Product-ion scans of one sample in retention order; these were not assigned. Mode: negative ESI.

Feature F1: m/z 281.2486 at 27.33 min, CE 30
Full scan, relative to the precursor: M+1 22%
• 281.1417 1
• 281.1835 1
• 281.2486 100
• 281.3301 1

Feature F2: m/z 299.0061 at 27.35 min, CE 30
• 59.0139 23
• 87.0089 17
• 108.8553 13
• 217.0025 100

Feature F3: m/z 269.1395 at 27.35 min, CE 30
• 143.0717 100
• 152.9719 94
• 190.1379 85
• 220.0947 94

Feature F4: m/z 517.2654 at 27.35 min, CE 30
• 59.0139 100
• 61.9883 51
• 86.9261 46
• 100.9332 60
• 191.8065 52
• 248.7441 51
• 294.1555 53
• 388.2374 50

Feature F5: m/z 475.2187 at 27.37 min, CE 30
• 59.0138 96
• 61.9884 70
• 100.9342 77
• 217.0040 100

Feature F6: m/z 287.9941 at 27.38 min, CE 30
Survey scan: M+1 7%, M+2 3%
• 59.0138 100
• 68.3080 12
• 71.8573 12
• 116.5791 10
• 145.4204 11
• 154.3824 10

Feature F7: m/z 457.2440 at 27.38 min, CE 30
• 55.9115 53
• 59.0137 100
• 128.0599 54
• 217.0035 59

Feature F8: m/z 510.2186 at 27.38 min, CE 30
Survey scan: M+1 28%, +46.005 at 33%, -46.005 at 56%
• 61.9883 100
• 73.5227 33
• 112.8135 33
• 126.3993 33
• 213.1440 40
• 438.5824 44
• 447.1996 35

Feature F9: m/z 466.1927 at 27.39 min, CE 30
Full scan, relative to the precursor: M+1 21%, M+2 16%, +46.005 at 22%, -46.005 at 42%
• 61.9884 100
• 236.0415 29
• 317.0960 29
• 372.2022 27

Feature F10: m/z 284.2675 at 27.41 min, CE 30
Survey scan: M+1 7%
• 64.3406 8
• 128.5392 7
• 128.6110 7
• 200.4989 8
• 266.5303 8
• 284.2679 100

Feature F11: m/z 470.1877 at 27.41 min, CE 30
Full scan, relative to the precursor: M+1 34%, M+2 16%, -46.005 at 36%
• 53.2959 28
• 61.9883 100
• 82.8219 23
• 148.1091 29
• 285.9023 27

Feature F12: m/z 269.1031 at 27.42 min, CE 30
• 64.9492 100

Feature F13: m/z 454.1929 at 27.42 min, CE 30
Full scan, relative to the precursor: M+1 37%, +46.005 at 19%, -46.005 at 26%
• 61.9884 100
• 64.7449 29
• 66.7497 22
• 120.5851 27
• 222.7371 22
• 226.5185 29
• 235.8333 23
• 237.5705 24
• 305.7396 26

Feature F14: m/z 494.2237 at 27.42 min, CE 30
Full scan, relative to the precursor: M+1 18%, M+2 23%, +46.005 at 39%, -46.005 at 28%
• 61.9882 100
• 69.0308 19
• 74.6553 21
• 108.7892 26
• 108.7995 20
• 140.8851 19

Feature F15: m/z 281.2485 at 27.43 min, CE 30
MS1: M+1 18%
• 281.1407 1
• 281.1832 1
• 281.2485 100
• 281.3118 1
• 281.3302 1

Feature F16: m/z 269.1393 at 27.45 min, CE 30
• 191.1833 96
• 269.1380 100

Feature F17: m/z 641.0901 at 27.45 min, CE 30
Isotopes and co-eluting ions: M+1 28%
• 74.8961 68
• 94.9972 71
• 100.9339 92
• 112.9859 67
• 131.0407 70
• 158.9753 100

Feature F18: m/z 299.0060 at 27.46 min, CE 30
• 59.0139 29
• 87.0090 14
• 217.0032 100

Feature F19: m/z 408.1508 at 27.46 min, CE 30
• 60.0245 32
• 61.9883 100
• 69.0625 29
• 184.1507 30

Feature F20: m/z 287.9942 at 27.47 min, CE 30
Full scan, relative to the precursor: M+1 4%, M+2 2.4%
• 59.0139 100
• 85.9850 12
• 203.9746 13

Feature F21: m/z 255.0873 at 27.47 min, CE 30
• 51.0402 100

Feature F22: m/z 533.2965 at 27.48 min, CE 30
• 61.9883 89
• 88.0986 68
• 93.9678 71
• 100.9336 100
• 214.9160 69
• 469.7749 76

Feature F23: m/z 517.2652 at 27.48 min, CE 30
• 59.0138 100
• 61.9884 71
• 97.0660 96
• 112.9859 84
• 120.9760 57
• 129.0167 55
• 158.9759 99
• 275.7965 67
• 417.3081 64

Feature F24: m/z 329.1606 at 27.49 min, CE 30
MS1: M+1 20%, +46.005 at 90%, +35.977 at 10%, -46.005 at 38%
• 59.0138 74
• 87.0088 34
• 143.0715 36
• 147.0745 21
• 200.9146 25
• 202.8282 25
• 329.1636 100

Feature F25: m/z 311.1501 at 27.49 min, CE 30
• 52.1796 96
• 55.9858 83
• 56.9224 100
• 77.4664 81
• 147.3619 86
• 177.2865 100
• 236.4645 90

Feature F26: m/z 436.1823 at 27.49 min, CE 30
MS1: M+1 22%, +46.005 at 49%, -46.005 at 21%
• 50.0996 35
• 61.9883 100
• 62.4237 33
• 72.1653 32
• 88.8026 34
• 96.1206 37
• 111.2347 35

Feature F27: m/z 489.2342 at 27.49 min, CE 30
• 59.0139 100
• 61.9883 63
• 77.0410 49
• 102.8748 58
• 112.9871 59
• 180.9630 55

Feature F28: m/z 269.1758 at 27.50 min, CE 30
• 205.7911 69
• 269.1798 100

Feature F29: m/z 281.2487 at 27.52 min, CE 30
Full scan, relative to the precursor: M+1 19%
• 281.1408 1
• 281.1829 1
• 281.2487 100
• 281.3306 1

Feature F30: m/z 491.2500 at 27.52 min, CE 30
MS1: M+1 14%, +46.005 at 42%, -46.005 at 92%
• 61.9882 100
• 65.4159 79
• 76.1364 75
• 79.2263 86
• 167.8754 84
• 396.0779 81

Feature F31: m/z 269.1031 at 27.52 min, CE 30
• 72.9929 100

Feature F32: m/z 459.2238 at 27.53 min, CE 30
• 59.0140 100
• 87.0455 52
• 97.0662 52
• 99.0448 49
• 337.8596 43
• 407.9983 44

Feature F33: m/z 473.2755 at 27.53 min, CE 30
• 57.0347 39
• 59.0137 100
• 61.9883 54
• 112.9603 46
• 269.3248 48

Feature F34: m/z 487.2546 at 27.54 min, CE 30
• 55.6462 96
• 64.6335 100
• 158.9757 93
• 205.9545 87
• 316.0291 86

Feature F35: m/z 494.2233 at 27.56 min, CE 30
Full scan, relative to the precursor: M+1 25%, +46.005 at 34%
• 60.5381 23
• 61.1649 24
• 61.9884 100
• 136.5030 24
• 235.9744 27

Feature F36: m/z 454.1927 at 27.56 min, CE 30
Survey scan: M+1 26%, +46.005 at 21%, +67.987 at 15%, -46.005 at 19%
• 61.9883 100
• 66.7324 34
• 82.3550 30
• 83.4379 31
• 188.5636 31
• 195.2535 31
• 208.5681 33
• 223.1392 34

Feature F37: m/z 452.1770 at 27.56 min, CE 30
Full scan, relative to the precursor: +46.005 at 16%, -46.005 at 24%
• 61.9883 100
• 324.6604 18
• 327.9022 18

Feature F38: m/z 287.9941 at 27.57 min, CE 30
• 59.0139 100
• 73.9333 10
• 91.1184 9
• 227.9745 15

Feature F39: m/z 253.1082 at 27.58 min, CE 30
• 156.0959 33
• 209.1549 100

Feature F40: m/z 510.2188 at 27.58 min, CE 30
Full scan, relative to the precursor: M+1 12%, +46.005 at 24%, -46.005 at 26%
• 61.9884 100
• 174.8550 26
• 340.1076 24
• 411.8022 24
• 432.0613 25
• 491.7972 23

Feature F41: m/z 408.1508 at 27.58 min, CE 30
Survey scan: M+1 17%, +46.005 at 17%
• 57.4680 21
• 61.9883 100
• 87.9708 22
• 110.8054 22
• 118.3999 25
• 152.2086 22
• 187.6038 21
• 348.5099 21

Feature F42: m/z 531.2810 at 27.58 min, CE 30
• 59.0137 64
• 61.9884 91
• 104.0738 56
• 158.9762 100
• 216.2656 56
• 319.0521 64

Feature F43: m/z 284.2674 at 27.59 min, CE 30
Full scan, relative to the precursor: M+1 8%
• 59.0139 10
• 86.9186 12
• 111.0477 10
• 185.7885 9
• 284.2673 100

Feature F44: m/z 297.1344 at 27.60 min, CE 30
• 121.0294 100

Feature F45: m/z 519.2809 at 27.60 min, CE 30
• 59.0139 100
• 100.9341 64
• 133.0876 51
• 145.9560 47

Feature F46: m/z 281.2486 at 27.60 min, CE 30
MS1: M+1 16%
• 281.1412 1
• 281.1832 1
• 281.2487 100
• 281.3305 1

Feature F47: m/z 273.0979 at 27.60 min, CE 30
• 59.0139 78
• 87.0088 47
• 208.9450 30
• 213.0773 100
• 231.2070 39
• 273.0998 78

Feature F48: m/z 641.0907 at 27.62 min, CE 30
• 94.9967 73
• 100.9340 96
• 158.9761 100
• 173.0252 49
• 592.2714 54

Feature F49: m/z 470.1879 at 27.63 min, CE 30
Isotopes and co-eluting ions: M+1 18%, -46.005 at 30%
• 61.9883 100
• 82.3765 17
• 90.4619 15
• 100.1758 15
• 180.4231 14
• 199.0611 16

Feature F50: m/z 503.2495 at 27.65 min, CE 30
• 56.0039 51
• 59.0139 100
• 63.8969 52
• 83.9769 77
• 87.0995 56
• 158.9757 87
• 201.7895 55
• 201.8374 63
• 275.2440 58

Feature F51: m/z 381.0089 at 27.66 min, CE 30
• 61.9884 21
• 80.1984 15
• 92.8068 16
• 217.0028 100

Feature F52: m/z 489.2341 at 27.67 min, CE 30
• 59.0139 100
• 73.5432 55
• 85.7504 64
• 102.4032 64
• 158.9753 79
• 334.0035 59

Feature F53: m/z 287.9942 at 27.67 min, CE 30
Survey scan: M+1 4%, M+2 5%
• 59.0138 100
• 180.9863 11
• 185.9615 10
• 202.9434 10
• 216.8002 10

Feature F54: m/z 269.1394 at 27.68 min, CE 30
• 210.0336 100

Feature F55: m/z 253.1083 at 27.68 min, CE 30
• 52.0996 30
• 166.5964 31
• 209.1548 100

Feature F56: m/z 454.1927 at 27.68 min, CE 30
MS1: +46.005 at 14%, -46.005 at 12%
• 61.9884 100
• 64.2732 22
• 71.2988 24
• 73.5410 24
• 128.7496 24
• 135.7339 28

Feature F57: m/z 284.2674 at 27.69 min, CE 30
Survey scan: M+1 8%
• 59.0138 17
• 87.0091 12
• 106.9222 9
• 122.1195 10
• 202.0261 11
• 258.2241 9
• 284.2686 100

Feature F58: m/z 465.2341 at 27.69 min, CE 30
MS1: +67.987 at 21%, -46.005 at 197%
• 51.3920 32
• 51.9728 29
• 61.9884 100
• 70.7848 34
• 73.6169 31
• 77.7287 34
• 86.6236 36
• 87.2079 36
• 115.8340 34
• 201.6208 31

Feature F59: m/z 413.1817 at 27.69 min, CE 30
• 55.4264 39
• 59.0138 100
• 150.5415 43
• 280.0727 41
• 369.3578 42

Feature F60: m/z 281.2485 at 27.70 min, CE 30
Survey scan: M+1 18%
• 281.1406 1
• 281.1830 1
• 281.2486 100
• 281.3302 1

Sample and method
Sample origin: Caenorhabditis elegans
Acquired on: Thermo Orbitrap ID-X Tribrid
Run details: material: whole worms (day 1 adults); time: day 1 adult; method: negative mode lipidomics, C18; medium: NGM plates with OP50, 51 mM NaCl; genotype: osm-8(dr170) ptr-23(dr180) double mutant; sample source: C.Elegans tissue
Study: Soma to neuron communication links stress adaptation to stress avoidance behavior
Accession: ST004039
